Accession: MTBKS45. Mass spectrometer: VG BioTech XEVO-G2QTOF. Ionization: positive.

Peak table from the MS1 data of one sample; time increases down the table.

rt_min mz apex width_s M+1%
6.88 317.052 4.5e2 1 -
6.89 127.039 3.2e2 2 -
6.89 199.986 3.1e2 2 -
6.89 169.977 4.6e2 3 -
6.89 184.989 4.4e2 1 -
6.90 482.225 4.1e2 2 -
6.90 159.961 2.8e2 2 -
6.91 335.054 3.8e2 1 -
6.91 171.150 2.8e2 1 -
6.91 182.982 4.2e2 1 -
6.91 335.066 2.8e2 1 -
6.92 158.004 5.4e2 1 -
6.93 171.150 3.0e2 1 -
6.93 171.990 3.7e2 3 -
6.93 109.021 3.1e2 1 -
6.93 128.951 4.9e2 2 -
6.93 130.009 2.6e2 1 -
6.93 159.964 2.7e2 1 -
6.94 110.521 3.7e2 2 -
6.95 182.986 4.3e2 2 -
6.95 158.002 3.8e2 1 -
6.96 113.964 3.7e2 1 -
6.96 156.966 3.1e2 2 -
6.96 228.202 3.2e2 1 -
6.97 139.988 2.8e2 1 -
6.98 171.993 4.2e2 2 -
6.98 184.990 3.0e2 1 -
6.98 204.967 2.9e2 1 -
6.98 176.971 2.8e2 1 -
6.98 111.521 4.4e2 3 -
6.98 159.968 2.8e2 1 -
6.98 171.990 3.1e2 1 -
7.00 169.977 3.3e2 3 -
7.00 171.150 3.2e2 2 -
7.00 159.963 3.4e2 0 -
7.00 111.520 3.4e2 1 -
7.00 111.524 3.4e2 1 -
7.01 156.967 2.9e2 4 -
7.01 113.017 2.7e2 1 -
7.02 228.199 5.0e2 1 23
7.03 159.968 3.2e2 1 -
7.03 128.950 4.7e2 1 -
7.03 130.970 4.0e2 1 -
7.03 110.522 3.4e2 1 -
7.04 199.991 5.3e2 1 -
7.04 159.962 3.1e2 1 -
7.04 128.951 4.2e2 5 -
7.04 154.992 4.2e2 1 -
7.04 109.022 2.7e2 1 -
7.05 112.518 2.9e2 1 -
7.05 139.989 3.1e2 1 -
7.05 113.018 2.7e2 1 -
7.06 111.521 4.4e2 1 -
7.06 113.964 4.1e2 1 -
7.06 158.004 4.1e2 1 -
7.07 199.989 4.3e2 3 -
7.07 169.979 3.3e2 2 -
7.07 171.149 3.2e2 0 -
7.07 141.959 5.0e2 5 -
7.08 159.968 3.0e2 1 -
7.08 171.993 3.7e2 1 -
7.09 154.989 4.3e2 1 -
7.10 111.520 3.2e2 1 -
7.10 169.978 3.1e2 1 -
7.11 182.987 4.9e2 3 -
7.11 158.000 3.5e2 1 -
7.11 199.985 4.1e2 1 -
7.11 171.992 3.8e2 3 -
7.12 182.984 6.1e2 2 -
7.12 156.966 3.7e2 1 -
7.12 169.976 3.2e2 2 -
7.12 154.987 3.5e2 1 -
7.13 109.023 3.1e2 1 -
7.13 158.002 3.3e2 1 -
7.14 113.016 3.4e2 1 -
7.14 139.986 3.1e2 1 -
7.15 171.149 3.0e2 2 -
7.15 130.007 2.8e2 3 -
7.18 159.965 3.5e2 2 -
7.18 137.986 3.4e2 3 -
7.18 171.146 2.9e2 2 -
7.19 113.965 4.8e2 1 -
7.20 169.979 3.0e2 2 -
7.20 184.986 5.0e2 3 -
7.20 110.522 3.8e2 3 -
7.21 199.988 6.2e2 2 -
7.21 113.963 3.6e2 3 -
7.21 154.991 5.0e2 1 -
7.22 171.149 3.0e2 2 -
7.22 158.154 3.3e2 1 -
7.22 158.002 3.4e2 1 -
7.23 169.975 2.8e2 2 -
7.24 171.992 3.9e2 2 -
7.24 111.521 4.0e2 2 -
7.25 112.517 3.0e2 1 -
7.25 171.150 2.8e2 0 -
7.25 113.962 4.4e2 1 -
7.25 199.989 4.1e2 2 -
7.26 159.964 3.6e2 1 -
7.26 130.009 4.2e2 1 -
